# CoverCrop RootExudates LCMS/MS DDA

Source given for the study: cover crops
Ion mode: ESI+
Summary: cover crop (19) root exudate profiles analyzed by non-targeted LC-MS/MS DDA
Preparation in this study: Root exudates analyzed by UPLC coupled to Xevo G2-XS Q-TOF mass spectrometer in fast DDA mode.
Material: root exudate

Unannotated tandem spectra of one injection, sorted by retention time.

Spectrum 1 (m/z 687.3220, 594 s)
(371.1638,100) | (339.1584,18) | (372.1682,17) | (339.1709,8) | (263.1704,7) | (405.2264,5) | (670.4139,4) | (634.3488,4) | (667.3394,4) | (274.1512,4) | (319.1733,4) | (553.2826,4) | (289.2034,3) | (670.0610,3) | (372.1875,3) | (218.1618,3) | (123.0796,3) | (481.2726,3) | (671.3599,3) | (133.0833,3) | (605.3679,3) | (652.4000,3) | (160.0789,3) | (679.9424,3) | (210.1448,3) | (370.1633,3) | (410.2072,3) | (647.3269,3) | (353.2562,2) | (198.1191,2) | (267.1847,2) | (371.2805,2) | (436.2107,2) | (586.3122,2) | (627.4084,2) | (332.2325,2)

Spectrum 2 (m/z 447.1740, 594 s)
(339.1629,100) | (193.0600,90) | (360.3057,83) | (246.1673,83) | (147.0831,76) | (360.2603,74) | (357.1959,70) | (375.2834,70) | (410.7479,70) | (282.1488,60) | (430.2344,56) | (365.2725,54) | (390.2767,53) | (155.1149,51) | (107.0903,50) | (257.1185,50) | (406.1838,47) | (441.3041,46) | (175.1560,44) | (262.1521,44) | (355.2544,43) | (212.1338,40) | (375.2498,40) | (429.2212,40) | (154.1334,39) | (317.1488,39) | (411.3242,39) | (208.1809,37) | (277.1548,37) | (219.1420,36) | (403.1870,36) | (417.3345,36) | (191.1286,34) | (255.0630,34) | (306.1558,34) | (368.3612,34)

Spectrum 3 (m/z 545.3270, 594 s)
(202.1727,100) | (453.3022,72) | (123.0817,71) | (459.7550,63) | (138.0592,50) | (347.1790,40) | (505.3485,39) | (334.1873,38) | (217.1318,37) | (410.3234,34) | (383.1640,34) | (527.4750,34) | (122.0653,32) | (359.2133,32) | (528.2993,32) | (249.1008,31) | (402.3202,31) | (457.2981,31) | (460.2740,31) | (237.1468,30) | (285.1472,30) | (505.1613,30) | (220.1360,28) | (524.4224,28) | (534.1194,27) | (133.0630,26) | (487.3520,26) | (502.3234,26) | (140.0818,25) | (204.1383,25) | (375.7545,25) | (281.1228,24) | (380.0845,24) | (529.3750,24) | (263.1264,23) | (263.1563,22)

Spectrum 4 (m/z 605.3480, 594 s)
(292.1943,100) | (149.0973,19) | (549.9140,19) | (293.2046,18) | (191.0896,17) | (376.2914,16) | (587.4489,16) | (292.1795,15) | (264.9294,14) | (292.2094,14) | (103.0789,13) | (309.1436,13) | (209.1985,13) | (260.1655,13) | (489.2994,13) | (233.1143,12) | (438.2379,11) | (122.1105,11) | (562.2903,11) | (587.3821,11) | (360.2124,10) | (381.2419,10) | (426.7652,10) | (450.3137,10) | (363.2526,10) | (563.8983,10) | (206.0966,9) | (296.2234,9) | (139.1179,9) | (147.0999,9) | (296.1857,9) | (146.0996,9) | (378.1957,9) | (429.0692,9) | (433.2781,9) | (263.1736,8)

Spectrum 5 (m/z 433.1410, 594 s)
(123.0822,100) | (415.2735,53) | (305.2099,48) | (105.0687,37) | (333.2048,37) | (316.2061,35) | (185.1419,33) | (319.2126,31) | (134.0684,29) | (247.1353,29) | (346.3220,29) | (226.1486,28) | (342.2522,28) | (95.0832,27) | (187.1496,27) | (333.2382,27) | (160.1172,26) | (416.2166,25) | (193.1317,24) | (167.0773,23) | (181.0915,23) | (192.1313,23) | (319.2416,23) | (417.2997,23) | (414.2841,22) | (153.0922,20) | (177.1120,19) | (188.1131,19) | (341.1965,19) | (396.3050,19) | (168.1348,18) | (133.1020,17) | (204.1892,17) | (377.1906,17) | (232.1983,17) | (315.1597,17)

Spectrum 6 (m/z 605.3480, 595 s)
(588.3503,100) | (292.1936,64) | (103.0438,55) | (292.2067,44) | (123.0832,32) | (278.2126,31) | (482.2809,30) | (353.1628,27) | (144.0851,22) | (389.2036,22) | (338.2312,21) | (336.2210,20) | (259.1006,19) | (556.8885,19) | (176.1058,18) | (161.1080,18) | (561.8298,18) | (600.6261,18) | (602.3264,18) | (491.2243,16) | (508.3065,16) | (583.2559,16) | (233.1714,15) | (151.0803,15) | (501.2040,15) | (507.2880,15) | (235.1404,15) | (565.2797,15) | (571.3721,15) | (234.1167,14) | (163.1560,14) | (499.3055,14) | (569.3995,14) | (85.0652,13) | (191.1323,13) | (206.0780,13)

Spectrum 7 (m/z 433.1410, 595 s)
(123.0815,100) | (225.1964,93) | (373.2322,85) | (81.0747,81) | (379.3094,79) | (404.2719,77) | (139.0803,76) | (189.1634,76) | (175.1547,69) | (334.2141,64) | (226.1446,63) | (277.1503,61) | (378.2740,60) | (219.1062,58) | (233.0995,56) | (336.1290,53) | (362.2230,53) | (133.0992,50) | (216.1318,50) | (350.2091,50) | (233.1959,48) | (320.2088,47) | (376.1918,47) | (139.0552,45) | (278.1281,45) | (147.1148,43) | (253.2113,43) | (271.1727,43) | (385.2227,43) | (415.3020,43) | (416.2851,42) | (95.0832,42) | (186.0482,42) | (308.1202,42) | (313.1627,42) | (123.1232,40)

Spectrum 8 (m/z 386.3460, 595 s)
(304.3022,100) | (305.3131,8) | (305.2983,6) | (120.9718,4) | (120.0803,3) | (249.1482,3) | (313.1751,3) | (175.0136,2)

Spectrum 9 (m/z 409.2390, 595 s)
(335.1627,100) | (145.1201,76) | (231.1521,73) | (121.0695,64) | (123.0736,55) | (85.1026,47) | (327.2065,45) | (256.1461,38) | (172.1698,37) | (243.1756,37) | (153.1049,35) | (391.3032,35) | (199.0096,34) | (224.1264,34) | (298.2280,34) | (364.2361,33) | (363.2128,30) | (245.1369,29) | (267.1253,29) | (352.2448,29) | (255.1228,28) | (151.1109,27) | (308.2248,27) | (311.2495,27) | (392.3305,27) | (134.0992,26) | (329.1141,26) | (114.0895,25) | (153.0936,25) | (218.1470,25) | (112.0808,24) | (253.1078,24) | (283.1601,24) | (151.0807,22) | (236.9447,22) | (270.1529,22)

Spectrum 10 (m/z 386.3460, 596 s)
(304.3005,100) | (120.9683,31) | (305.3084,13) | (368.1088,13) | (345.2155,9) | (377.2801,7) | (190.1614,7) | (126.0946,7) | (139.0767,6) | (304.1764,6) | (81.0744,6) | (147.1185,5) | (287.1721,5) | (277.1246,5) | (233.0916,5) | (109.1012,5) | (112.0833,5) | (224.0850,5) | (287.1943,5) | (227.1238,4) | (149.0653,4) | (328.2242,4) | (211.0915,4) | (204.1453,4) | (219.1320,4) | (240.1541,4) | (88.0464,3) | (217.1383,3) | (236.9660,3) | (96.0892,3) | (186.1337,3) | (349.2871,3) | (305.8837,3) | (306.1674,3) | (145.1041,3) | (249.1835,3)

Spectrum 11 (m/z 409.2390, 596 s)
(303.3214,100) | (340.9893,86) | (297.1134,77) | (392.3231,77) | (152.0807,72) | (183.1662,71) | (282.1920,69) | (241.2100,64) | (279.1085,64) | (303.2059,59) | (275.1695,58) | (205.1274,54) | (123.0820,53) | (192.1440,49) | (225.1297,49) | (135.1190,47) | (179.9990,46) | (327.1440,46) | (320.2027,45) | (364.2260,45) | (131.0940,44) | (318.1699,44) | (109.0685,42) | (315.1852,42) | (147.1042,40) | (374.3116,40) | (211.1098,37) | (369.1599,37) | (149.0996,36) | (278.1848,36) | (151.1165,33) | (172.1663,33) | (280.1030,33) | (391.2078,33) | (392.2173,33) | (319.2340,33)

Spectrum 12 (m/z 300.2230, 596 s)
(90.0553,100) | (95.0843,25) | (143.0898,13) | (300.2259,13) | (91.0531,12) | (143.0800,10) | (228.0810,8) | (145.1023,8) | (113.0638,8) | (134.0618,7) | (71.0908,7) | (95.0949,7) | (241.2038,7) | (157.1018,7) | (109.1049,7) | (83.0878,7) | (282.2295,6) | (284.3043,6) | (128.0675,6) | (253.1902,6) | (195.1707,5) | (242.1330,5) | (159.0795,5) | (69.0690,5) | (181.1020,5) | (170.0956,4) | (239.1781,4) | (241.1045,4) | (283.1682,4) | (109.0970,4) | (242.1610,4) | (147.1156,4) | (240.0902,4) | (286.1289,4) | (81.0699,4) | (176.1108,4)

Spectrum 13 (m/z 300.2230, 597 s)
(90.0582,100) | (90.0524,51) | (231.1603,32) | (91.0616,29) | (91.0537,27) | (143.0840,24) | (147.1194,16) | (283.1746,15) | (190.1329,15) | (171.1213,15) | (257.1801,14) | (129.0714,10) | (174.0954,10) | (210.1490,10) | (69.0770,9) | (141.0802,9) | (107.0945,9) | (109.1096,9) | (163.1177,9) | (213.0871,9) | (130.0748,8) | (160.1173,8) | (227.1485,8) | (204.0875,8) | (201.0157,7) | (241.1606,7) | (174.1032,7) | (67.0552,7) | (119.0657,7) | (206.1607,7) | (81.0662,6) | (133.0839,6) | (132.0869,6) | (218.1182,6) | (81.0709,6) | (105.0716,6)

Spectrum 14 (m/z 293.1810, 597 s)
(151.1105,100) | (95.0498,46) | (151.1170,40) | (145.1035,19) | (119.0843,16) | (81.0367,14) | (133.1057,14) | (141.0941,14) | (93.0741,13) | (137.1051,10) | (163.1148,10) | (107.0565,10) | (79.0550,9) | (91.0571,9) | (135.1219,9) | (121.0984,8) | (147.0843,8) | (91.0520,8) | (107.0887,7) | (117.0704,7) | (107.0492,7) | (147.0924,6) | (77.0373,6) | (160.0939,6) | (265.1133,6) | (123.0775,6) | (165.1244,6) | (106.0726,6) | (161.0963,6) | (131.0845,6) | (212.1154,5) | (107.0827,5) | (85.0670,5) | (210.1464,5) | (275.2024,5) | (222.1411,5)

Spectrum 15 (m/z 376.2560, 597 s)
(193.1248,100) | (179.1114,20) | (133.1039,18) | (221.1377,17) | (165.0577,13) | (147.1168,12) | (194.1282,12) | (175.1114,11) | (221.1161,11) | (100.1087,10) | (175.1199,9) | (85.0323,8) | (249.1816,8) | (292.2265,7) | (236.1701,7) | (119.0896,7) | (249.1926,6) | (182.1129,6) | (125.0942,5) | (187.1501,5) | (105.0690,5) | (221.1065,5) | (334.2813,5) | (183.1122,5) | (238.1479,5) | (348.2798,5) | (91.0613,4) | (177.1258,4) | (135.0783,4) | (159.1186,4) | (222.1487,4) | (123.0803,4) | (220.1375,4) | (182.1231,4) | (348.2910,4) | (121.1007,4)

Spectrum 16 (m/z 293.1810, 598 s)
(151.1131,100) | (95.0488,91) | (91.0571,20) | (107.0864,18) | (131.0878,15) | (105.0730,14) | (95.0892,10) | (163.1145,10) | (171.1291,10) | (79.0571,9) | (145.1122,8) | (111.0821,7) | (163.1052,7) | (145.1047,7) | (117.0782,6) | (141.0746,6) | (109.0685,6) | (144.0952,6) | (121.0639,6) | (79.0522,6) | (119.0882,6) | (149.0933,6) | (109.0988,5) | (117.0673,5) | (95.0816,5) | (85.0674,5) | (144.0845,5) | (147.0838,5) | (127.0596,5) | (161.0926,5) | (205.1320,5) | (96.0564,4) | (224.1348,4) | (129.0744,4) | (169.0957,4) | (143.0786,4)

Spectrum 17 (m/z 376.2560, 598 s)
(193.1231,100) | (179.1073,18) | (133.0983,17) | (100.1109,16) | (175.1128,15) | (249.1859,14) | (179.0745,12) | (221.1124,12) | (165.0861,11) | (320.2368,8) | (182.1217,7) | (95.0907,7) | (135.0871,7) | (260.2388,7) | (137.0948,6) | (123.0822,6) | (220.1329,6) | (98.1013,5) | (316.1969,5) | (91.0587,5) | (122.0660,5) | (216.1382,5) | (246.1539,5) | (337.1741,5) | (358.3042,5) | (221.1021,5) | (317.1768,4) | (105.0734,4) | (334.2141,4) | (93.0733,4) | (255.1274,4) | (277.1804,4) | (149.0168,4) | (150.0267,4) | (153.0593,4) | (238.1563,4)

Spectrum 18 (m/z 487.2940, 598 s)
(365.1456,100) | (383.1535,3) | (366.1576,3)

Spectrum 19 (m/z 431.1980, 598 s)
(372.2921,100) | (251.1669,94) | (207.1106,92) | (128.0702,76) | (292.1611,75) | (95.0877,70) | (206.1608,68) | (244.1670,68) | (330.1975,68) | (239.1481,67) | (304.6910,64) | (351.1765,60) | (371.2229,59) | (371.2101,57) | (283.1201,51) | (206.1219,49) | (298.2063,47) | (333.2389,47) | (375.7332,47) | (109.0671,46) | (111.0468,46) | (163.1145,46) | (242.2044,46) | (275.2042,44) | (280.9892,44) | (99.0848,43) | (396.2509,40) | (120.0878,39) | (210.0886,39) | (235.1247,39) | (177.1334,38) | (208.1662,38) | (275.1561,38) | (284.2204,38) | (234.1296,36) | (357.2184,36)

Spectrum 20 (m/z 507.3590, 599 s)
(324.3259,100) | (325.3324,15) | (426.1425,13) | (425.1453,4)

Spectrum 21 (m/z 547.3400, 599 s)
(424.1475,100) | (430.3037,43) | (489.3438,43) | (385.2352,38) | (343.2454,36) | (361.2071,36) | (530.3627,34) | (97.0662,31) | (373.1571,29) | (317.2225,29) | (501.2006,28) | (459.2180,27) | (277.1477,27) | (362.1696,27) | (204.1536,25) | (407.2469,24) | (487.3506,22) | (221.0604,21) | (439.2949,20) | (426.1410,19) | (246.0951,18) | (263.1628,18) | (173.1349,17) | (437.3899,17) | (484.7819,17) | (538.3098,16) | (404.3279,16) | (506.2974,16) | (160.1241,15) | (368.2277,15) | (385.2209,15) | (125.0570,15) | (202.1644,15) | (531.2094,14) | (328.1299,14) | (369.1898,14)

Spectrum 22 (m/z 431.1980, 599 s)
(260.1375,100) | (413.2660,88) | (374.2214,79) | (390.2131,72) | (109.0677,61) | (145.0711,60) | (373.2308,56) | (280.1806,51) | (353.1815,48) | (171.0849,45) | (350.0468,44) | (285.2271,42) | (333.2244,42) | (254.1566,41) | (389.2139,40) | (121.0952,40) | (244.0751,40) | (218.1699,39) | (268.1806,39) | (299.1637,39) | (373.1982,38) | (177.0978,36) | (395.2606,36) | (217.1208,35) | (124.0835,34) | (253.1645,34) | (371.2636,34) | (165.0920,33) | (232.1069,33) | (371.2338,32) | (396.2968,32) | (414.1505,32) | (413.2053,31) | (414.2873,30) | (95.0922,29) | (235.1331,29)

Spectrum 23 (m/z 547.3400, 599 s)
(447.7592,100) | (424.1530,91) | (407.2505,83) | (133.0883,70) | (461.2498,66) | (468.2485,64) | (152.0729,62) | (392.2247,53) | (190.1225,49) | (491.5303,49) | (530.3486,46) | (363.1836,43) | (199.1592,42) | (233.1181,42) | (475.7142,42) | (530.4589,41) | (351.2456,40) | (337.2329,39) | (403.2504,39) | (371.3218,38) | (471.3125,38) | (531.2403,38) | (230.1134,35) | (291.2149,35) | (319.1868,35) | (125.1011,34) | (380.2378,34) | (426.1617,34) | (182.2030,33) | (539.8774,33) | (158.9143,32) | (139.1111,30) | (259.1743,30) | (399.9453,29) | (506.8011,28) | (529.3204,28)

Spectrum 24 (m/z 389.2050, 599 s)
(223.1570,100) | (389.2016,75) | (307.1543,74) | (363.7445,69) | (208.1142,68) | (131.0975,65) | (181.0945,65) | (276.0858,65) | (255.1774,58) | (134.0972,56) | (157.1080,56) | (317.1802,52) | (279.1924,50) | (125.0939,48) | (181.1220,48) | (211.1426,48) | (292.2576,48) | (149.0235,47) | (318.2057,47) | (348.2027,47) | (159.1120,45) | (162.0931,45) | (171.1232,45) | (119.0841,44) | (175.1476,44) | (255.1932,44) | (261.2336,44) | (279.1723,42) | (121.1069,40) | (130.0823,40) | (170.0605,40) | (293.1370,40) | (123.0826,39) | (124.0746,39) | (263.0916,39) | (300.1605,39)

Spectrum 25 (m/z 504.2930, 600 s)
(424.1457,100) | (422.1427,40) | (381.1246,35) | (383.1229,26) | (423.1515,26) | (422.1193,18) | (243.0536,14) | (382.1257,14) | (230.0495,12) | (325.2354,12) | (442.1701,11) | (302.1825,11) | (460.3236,11) | (225.1212,11) | (137.0948,10) | (423.1629,9) | (288.0931,9) | (381.1405,8) | (459.2948,8) | (417.2287,8) | (126.0937,7) | (271.1853,7) | (219.0533,7) | (204.1555,7) | (246.0901,7) | (139.0744,6) | (417.3067,6) | (191.1149,6) | (485.3216,6) | (228.1109,6) | (344.1101,6) | (445.3065,6) | (487.3123,6) | (463.2577,6) | (471.2885,6) | (334.2610,5)

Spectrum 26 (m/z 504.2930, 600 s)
(424.1448,100) | (504.2860,69) | (381.1198,32) | (422.1487,30) | (487.3238,26) | (423.1493,21) | (424.1688,21) | (422.1345,21) | (323.0422,16) | (260.1065,14) | (341.0820,13) | (123.1222,13) | (383.1188,13) | (358.2659,13) | (486.3179,12) | (83.0935,12) | (400.1399,12) | (422.1706,12) | (487.4042,12) | (247.1841,10) | (440.1704,10) | (349.3343,10) | (382.1186,10) | (246.0918,10) | (250.2079,10) | (382.1327,10) | (281.2207,9) | (389.2266,9) | (185.1420,9) | (321.2300,9) | (407.2410,9) | (406.3387,9) | (344.1780,8) | (463.3490,8)

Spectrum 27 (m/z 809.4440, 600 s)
(809.4395,100) | (201.1685,12) | (499.2111,11) | (169.1242,10) | (768.3450,10) | (390.2664,10) | (658.4147,10) | (768.3749,10) | (317.2247,9) | (665.8758,9) | (769.3560,9) | (425.2453,9) | (371.1739,8) | (293.2206,8) | (727.3307,8) | (483.2672,7) | (703.2339,7) | (447.2498,7) | (729.3233,7) | (751.4251,7) | (499.3043,6) | (483.3232,6) | (183.0311,6) | (499.2575,6) | (769.3292,6) | (130.0953,6) | (339.1379,6) | (450.2678,6) | (768.2063,6) | (111.0797,5) | (188.0972,5) | (497.3039,5) | (583.1648,5) | (607.3104,5) | (684.3798,5) | (730.9839,5)

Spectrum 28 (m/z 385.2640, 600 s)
(130.0491,100) | (102.0604,48) | (306.2122,26) | (204.1007,23) | (131.0592,22) | (265.1328,22) | (362.2507,22) | (159.1094,19) | (213.1392,19) | (84.0493,18) | (152.0859,18) | (229.0907,18) | (340.1965,18) | (345.1938,18) | (81.0354,17) | (160.0612,17) | (169.0996,16) | (192.0802,16) | (304.0974,16) | (149.0587,15) | (152.0741,15) | (243.1220,15) | (302.9708,15) | (345.2439,15) | (345.2896,15) | (148.0610,15) | (202.1548,15) | (211.1145,15) | (150.1024,14) | (212.1528,14) | (216.1203,14) | (267.1650,14) | (94.0652,13) | (95.0866,13) | (95.0946,13) | (117.0767,13)

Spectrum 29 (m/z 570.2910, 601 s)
(227.2020,100) | (302.2089,4) | (89.0584,4) | (252.2377,3) | (133.0893,3) | (300.1573,3) | (221.0462,3) | (525.3199,3) | (156.1121,2) | (542.2400,2) | (290.1880,2) | (448.3054,2) | (311.1797,2) | (442.2681,2) | (386.2163,2) | (105.0709,2) | (209.1198,2)

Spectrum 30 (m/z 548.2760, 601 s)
(392.2552,100) | (338.1927,92) | (531.3293,91) | (227.1759,74) | (488.3115,70) | (138.0977,67) | (287.1479,67) | (335.1887,66) | (375.2473,65) | (162.0883,62) | (426.7691,62) | (133.0907,56) | (530.3741,54) | (531.2913,51) | (437.2973,50) | (105.0706,50) | (275.1357,49) | (95.0872,47) | (531.3772,44) | (463.2351,44) | (275.2016,42) | (488.2383,42) | (353.1846,41) | (426.1494,41) | (528.3210,41) | (234.1105,40) | (181.0493,37) | (380.9063,37) | (105.0650,36) | (185.1069,36) | (246.1835,36) | (257.1446,36) | (418.7433,36) | (489.3198,36) | (109.0660,35) | (342.2684,35)

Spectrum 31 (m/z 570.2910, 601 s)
(227.2033,100) | (228.2027,21) | (85.1096,9) | (506.3341,5) | (536.4172,4) | (189.0655,3) | (314.1826,3) | (133.0875,3) | (444.3238,3) | (453.7892,3) | (534.8696,3) | (552.3488,3) | (269.1397,3) | (511.3734,3) | (222.9936,3) | (271.2271,2) | (500.2259,2) | (404.3359,2) | (147.0756,2) | (262.1508,2) | (229.1928,2) | (330.2130,2) | (125.0991,2) | (530.3626,2) | (534.3083,2)

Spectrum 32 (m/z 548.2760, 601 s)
(430.2773,100) | (507.3177,86) | (276.1117,73) | (161.0978,67) | (489.3072,66) | (407.2444,64) | (427.3224,61) | (425.0932,59) | (435.2425,59) | (123.0837,58) | (373.1777,58) | (385.1219,56) | (422.7750,56) | (107.0853,55) | (531.3066,55) | (467.1580,55) | (153.1067,51) | (305.1669,51) | (413.2131,51) | (105.0746,50) | (424.1550,50) | (466.2094,50) | (531.3674,49) | (203.0797,45) | (530.3632,45) | (349.0901,44) | (426.1369,44) | (373.2375,43) | (385.2288,43) | (119.0880,42) | (280.0233,42) | (155.1057,41) | (341.2641,41) | (139.0848,39) | (280.2294,38) | (316.1416,38)

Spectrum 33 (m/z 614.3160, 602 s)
(227.2021,100) | (228.2013,6) | (429.3661,4) | (133.0844,3) | (597.3444,2) | (323.1902,2) | (133.0928,2) | (271.2275,2)

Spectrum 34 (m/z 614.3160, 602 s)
(227.2016,100) | (228.2046,11) | (614.3118,8) | (133.0883,4) | (177.1142,3)

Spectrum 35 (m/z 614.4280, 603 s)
(227.2003,100) | (614.4221,16) | (228.2052,15) | (400.7911,7) | (513.2841,7) | (597.4185,7) | (596.4336,5) | (193.1394,4) | (596.2748,4) | (173.0256,4) | (388.2566,4) | (177.1123,4) | (374.2293,4) | (596.3376,4) | (117.0973,3) | (133.0867,3) | (444.2428,3) | (429.2519,3) | (453.4195,3) | (201.0282,3) | (348.1116,3) | (610.0461,2) | (247.1364,2) | (371.1617,2) | (405.3064,2) | (416.2136,2) | (498.2957,2) | (89.0656,2) | (468.7658,2) | (523.3291,2) | (565.8685,2) | (573.2067,2) | (364.7126,2) | (412.6642,2) | (420.2838,2) | (501.2992,2)

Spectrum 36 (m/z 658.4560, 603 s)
(227.2013,100) | (228.2111,14) | (89.0626,4) | (641.4366,4) | (177.1098,3) | (268.1958,2) | (560.8453,2) | (640.5049,2) | (221.1503,2)

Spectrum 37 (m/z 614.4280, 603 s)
(227.2029,100) | (614.4256,19) | (133.0875,11) | (541.8049,6) | (516.3687,6) | (89.0570,5) | (562.3449,5) | (257.1728,5) | (225.1867,5) | (213.0986,5) | (469.2541,5) | (489.0829,4) | (527.7635,4) | (331.2292,4) | (382.1824,4) | (570.3735,4) | (413.2314,4) | (136.0724,3) | (207.1069,3) | (295.1726,3) | (400.2897,3) | (109.1044,3) | (319.2257,3) | (334.6781,3) | (597.3689,3) | (265.2199,3) | (453.2592,3) | (464.7801,3) | (495.2414,3) | (555.3395,3) | (271.2327,3) | (321.2187,3) | (382.0677,3) | (231.1146,3) | (436.3037,3)

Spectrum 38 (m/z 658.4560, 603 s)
(227.2025,100) | (133.0915,8) | (359.2971,3) | (133.0817,3) | (372.2204,3) | (641.4748,3) | (568.3457,2) | (89.0631,2) | (228.2204,2) | (645.8199,2) | (345.2317,2) | (524.3966,2)

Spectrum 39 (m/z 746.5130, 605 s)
(227.2053,100) | (228.2006,20) | (746.5046,18) | (729.4849,13) | (650.8810,12) | (133.0846,12) | (378.1791,9) | (335.2198,9) | (730.4984,9) | (221.1337,8) | (706.3587,7) | (604.2923,7) | (587.2548,6) | (149.1172,6) | (525.2587,6) | (423.1310,6) | (205.1613,6) | (377.1884,6) | (507.7489,6) | (563.2036,6) | (155.1093,5) | (579.2726,5) | (729.5486,5) | (178.1163,5) | (588.3116,5) | (271.2250,5) | (737.8870,5) | (493.2585,5) | (563.2975,4) | (429.2210,4) | (253.1433,4) | (348.2618,4) | (665.3479,4) | (271.2341,4) | (440.6570,4) | (737.9317,4)

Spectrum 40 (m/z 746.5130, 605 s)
(227.2011,100) | (746.5192,43) | (729.4864,24) | (228.2085,19) | (131.0735,19) | (706.4852,16) | (95.0897,11) | (178.1222,10) | (371.1682,10) | (434.1284,10) | (461.2664,9) | (729.9175,9) | (685.5095,9) | (354.2015,8) | (439.2720,8) | (633.3976,8) | (553.8560,8) | (154.0907,8) | (181.0948,7) | (539.4895,7) | (730.4629,7) | (271.1903,7) | (430.2644,7) | (584.8352,7) | (538.2598,7) | (596.2542,7) | (703.3469,7) | (674.2302,6) | (720.4452,6) | (359.2754,6) | (493.7218,6) | (595.8277,6) | (132.0786,6) | (699.4691,6) | (445.2461,6) | (559.2568,6)
